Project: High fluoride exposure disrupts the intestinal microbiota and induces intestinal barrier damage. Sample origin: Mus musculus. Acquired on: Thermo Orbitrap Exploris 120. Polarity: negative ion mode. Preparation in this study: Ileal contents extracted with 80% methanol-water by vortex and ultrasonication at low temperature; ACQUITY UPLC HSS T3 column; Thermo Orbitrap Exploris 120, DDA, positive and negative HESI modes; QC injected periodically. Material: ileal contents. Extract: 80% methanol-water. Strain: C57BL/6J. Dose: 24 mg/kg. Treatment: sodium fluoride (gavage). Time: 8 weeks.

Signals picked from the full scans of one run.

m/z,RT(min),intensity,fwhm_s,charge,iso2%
112.9853,1.07,8.4e5,58,-,-
491.1925,1.07,7.1e5,2,-,-
494.1632,1.07,6.1e5,1,-,-
200.0560,1.07,5.8e5,6,-,-
445.1926,1.07,5.5e5,2,1,-
341.0109,1.07,5.1e5,6,-,-
99.0085,1.07,5.1e5,3,-,-
358.1608,1.07,4.9e5,1,-,-
217.1189,1.07,3.6e6,2,1,-
173.0927,1.07,3.2e6,2,1,-
358.1245,1.07,2.8e6,2,1,-
222.0422,1.07,1.5e6,6,-,-
447.1628,1.07,1.4e6,2,-,-
183.0329,1.07,1.1e6,5,-,-
186.0404,1.07,1.1e6,3,-,-
73.0293,1.07,9.5e5,2,-,-
323.0978,1.07,9.3e5,2,-,-
426.0636,1.07,8.5e5,4,1,-
199.0719,1.07,5.8e5,4,-,-
533.1852,1.08,3.1e6,2,1,-
312.0942,1.08,1.4e6,2,1,-
364.0555,1.08,1.3e6,2,1,-
569.1620,1.08,7.3e5,2,1,33
384.1149,1.08,6.4e5,2,-,-
344.0976,1.08,6.1e5,2,-,-
497.1077,1.08,6.1e5,2,-,-
440.1888,1.08,5.1e5,2,-,-
334.0764,1.08,4.9e5,2,-,-
453.1363,1.08,4.3e5,1,-,-
582.1969,1.08,4.2e5,2,-,-
397.1467,1.08,3.4e6,2,1,-
244.1297,1.08,7.9e5,6,-,-
356.1205,1.08,6.4e5,2,-,-
361.0694,1.08,5.7e5,3,-,-
310.1135,1.09,1.5e6,3,1,-
88.0402,1.09,1.5e6,3,-,-
310.0960,1.09,6.9e5,3,-,-
329.0857,1.09,6.9e5,4,-,-
339.1664,1.09,2.3e6,3,1,-
518.1743,1.09,2.1e6,2,1,-
330.0818,1.09,4.2e5,3,-,-
382.1357,1.10,1.9e6,2,1,-
503.1630,1.10,1.5e6,2,1,-
399.1145,1.10,7.2e5,3,-,-
341.1089,1.10,4.8e5,3,-,-
431.1413,1.10,4.2e5,3,-,-
165.0223,1.10,2.4e6,6,-,-
190.0717,1.10,1.9e6,3,1,-
320.0536,1.10,5.5e5,3,-,-
482.0965,1.10,4.9e5,3,-,-
180.0154,1.10,4.8e5,3,-,-
319.0655,1.10,4.6e5,3,-,-
287.0546,1.11,3.6e6,3,1,31
297.1184,1.11,2.2e6,3,1,-
292.1395,1.11,2.0e6,5,1,-
287.0894,1.11,1.4e6,3,1,38
479.1582,1.11,9.3e5,4,1,-
345.1406,1.11,5.5e5,3,-,-
309.1185,1.11,5.1e5,6,-,-
314.0733,1.11,4.6e5,2,-,-
388.1827,1.11,4.6e5,3,-,-
233.0120,1.11,7.3e5,6,-,-
567.1861,1.11,5.7e5,2,1,-
485.1501,1.12,2.8e6,2,1,9
88.9878,1.12,2.0e6,11,-,-
205.0648,1.12,1.3e6,3,1,-
274.0217,1.12,5.5e5,5,-,-
417.0956,1.12,5.4e5,3,-,-
308.0804,1.12,4.7e5,3,1,-
216.0358,1.12,4.3e5,4,-,-
491.1928,1.12,1.9e6,3,1,-
576.2817,1.12,1.2e6,2,1,-
255.9595,1.12,9.9e5,3,-,-
310.1500,1.12,7.5e5,3,-,-
412.0599,1.12,5.6e5,5,-,-
384.0925,1.12,5.3e5,9,-,-
215.1032,1.12,4.9e5,3,-,-
361.1056,1.13,3.9e6,4,1,10
265.9882,1.13,2.4e6,4,1,31
205.0713,1.13,1.1e6,4,1,-
351.0766,1.13,8.5e5,2,1,30
257.9564,1.13,6.6e5,3,-,-
360.0978,1.13,5.6e5,5,-,-
392.1123,1.13,5.3e5,3,-,-
541.1590,1.13,5.3e5,3,1,-
367.0630,1.13,4.5e5,3,-,-
273.1450,1.13,4.4e5,4,-,-
230.1141,1.13,2.0e6,3,1,-
427.1449,1.13,5.4e5,3,-,-
217.0294,1.14,2.0e6,5,1,-
406.1034,1.14,1.2e6,5,1,-
231.0981,1.14,1.1e6,6,-,-
133.0503,1.14,5.0e5,3,-,-
201.1240,1.14,2.9e6,3,1,-
313.0782,1.14,9.1e5,3,-,-
325.1063,1.14,7.5e5,4,1,-
125.0353,1.14,5.9e5,3,-,-
191.0557,1.14,5.5e5,3,-,-
237.0909,1.15,3.2e6,3,1,6
265.0923,1.15,2.7e6,3,-,-
178.0730,1.15,5.6e5,3,-,-
365.0396,1.15,5.3e5,3,-,-
301.0688,1.15,4.2e5,2,-,-
279.9949,1.15,1.3e6,7,1,10
330.0683,1.15,1.2e6,3,1,-
283.0678,1.15,8.0e5,3,1,-
186.0768,1.15,7.4e5,3,1,-
420.0701,1.15,4.4e5,6,-,-
213.1240,1.16,2.9e6,5,1,-
173.0451,1.16,1.3e6,5,1,-
242.0512,1.16,7.2e5,8,-,-
318.1299,1.18,4.5e5,4,-,-
88.9878,1.20,1.4e6,1,-,-
509.1503,1.20,6.0e5,5,1,-
414.1621,1.21,4.8e5,5,1,-
214.0175,1.21,9.7e5,11,-,-
389.1668,1.21,4.9e5,5,1,-
238.0208,1.21,9.7e5,4,1,10
204.0873,1.21,4.9e5,4,1,-
88.9878,1.22,1.9e6,2,-,-
263.0700,1.23,5.0e5,4,1,-
346.1246,1.26,9.6e5,5,1,-
88.9879,1.28,1.9e6,3,-,-
211.0720,1.29,5.4e5,5,1,-
196.8844,1.29,4.5e5,32,-,-
88.9879,1.29,1.7e6,2,-,-
212.0230,1.30,4.2e5,12,-,-
295.1028,1.32,3.1e6,5,1,-
288.1195,1.32,2.0e6,5,1,-
237.0874,1.32,4.9e5,6,1,-
293.0539,1.35,6.4e5,5,1,36
301.0492,1.35,6.0e5,9,-,-
257.0774,1.36,1.1e6,6,1,-
303.0827,1.36,6.4e5,5,-,-
274.1402,1.36,5.5e5,6,1,-
88.9879,1.37,2.0e6,3,-,-
296.0988,1.38,6.9e5,6,1,-
347.0974,1.38,5.2e5,7,-,-
394.0739,1.39,9.8e5,8,1,10
88.9879,1.40,2.4e6,5,-,-
302.1351,1.41,5.1e5,9,1,-
243.1345,1.42,6.2e5,25,-,-
372.0926,1.44,8.4e5,5,1,-
316.1507,1.45,7.2e5,5,1,-
280.1045,1.45,5.7e5,6,1,-
88.9879,1.46,2.0e6,1,-,-
292.1395,1.47,9.4e5,4,1,-
281.0886,1.47,6.5e5,7,-,-
386.1194,1.47,6.8e5,11,1,-
88.9878,1.50,2.1e6,4,-,-
75.0086,1.53,1.6e6,25,-,-
215.1397,1.53,1.2e6,6,1,-
345.0381,1.54,6.2e5,5,1,-
295.0929,1.54,5.6e5,7,-,-
235.9256,1.57,1.3e6,34,-,-
484.1280,1.57,4.6e5,9,-,-
87.0086,1.58,1.9e6,28,-,-
207.9307,1.58,4.9e5,34,-,-
483.1246,1.59,2.1e6,9,-,-
88.9878,1.61,2.4e6,5,-,-
405.9174,1.63,4.4e5,7,-,-
401.9234,1.63,1.6e6,7,1,96
386.0042,1.63,5.3e5,7,-,-
331.1138,1.64,7.7e5,7,-,-
367.9437,1.64,4.8e5,8,1,-
341.0066,1.64,4.5e5,7,1,-
75.0087,1.65,1.4e6,2,-,-
387.0121,1.65,5.4e5,7,1,-
339.0490,1.65,4.5e5,6,-,-
190.9280,1.65,3.6e6,33,-,-
365.9467,1.65,7.0e5,9,1,-
305.0815,1.65,6.0e5,8,-,-
222.0403,1.65,2.6e6,6,-,-
87.0086,1.65,2.0e6,2,-,-
197.8075,1.65,1.4e6,24,1,48
267.0727,1.67,4.3e5,11,1,-
88.9878,1.69,2.4e6,1,-,-
87.0086,1.69,1.9e6,89,-,-
195.8105,1.69,1.1e6,23,-,-
332.1455,1.71,4.8e5,6,1,-
146.9383,1.72,1.5e6,33,-,-
180.8992,1.72,5.2e5,30,-,-
187.8606,1.73,2.9e6,28,-,-
189.8576,1.73,1.9e6,29,-,-
214.8795,1.73,7.5e5,22,-,-
336.8579,1.73,5.3e5,26,1,-
88.9878,1.77,2.6e6,5,-,-
88.9878,1.78,2.7e6,3,-,-
427.0790,1.78,6.1e5,6,1,-
406.1609,1.79,1.3e6,4,1,-
474.0721,1.79,1.0e6,8,-,-
593.1454,1.79,1.5e6,6,1,7
117.0190,1.79,7.4e5,40,-,-
813.1510,1.79,5.1e5,6,-,-
299.9724,1.80,2.6e6,8,-,-
75.0086,1.80,1.7e6,11,-,-
712.2186,1.80,1.7e6,5,1,11
548.1476,1.80,1.2e6,5,1,11
548.2561,1.80,1.2e6,5,1,6
232.0586,1.80,5.9e5,6,-,-
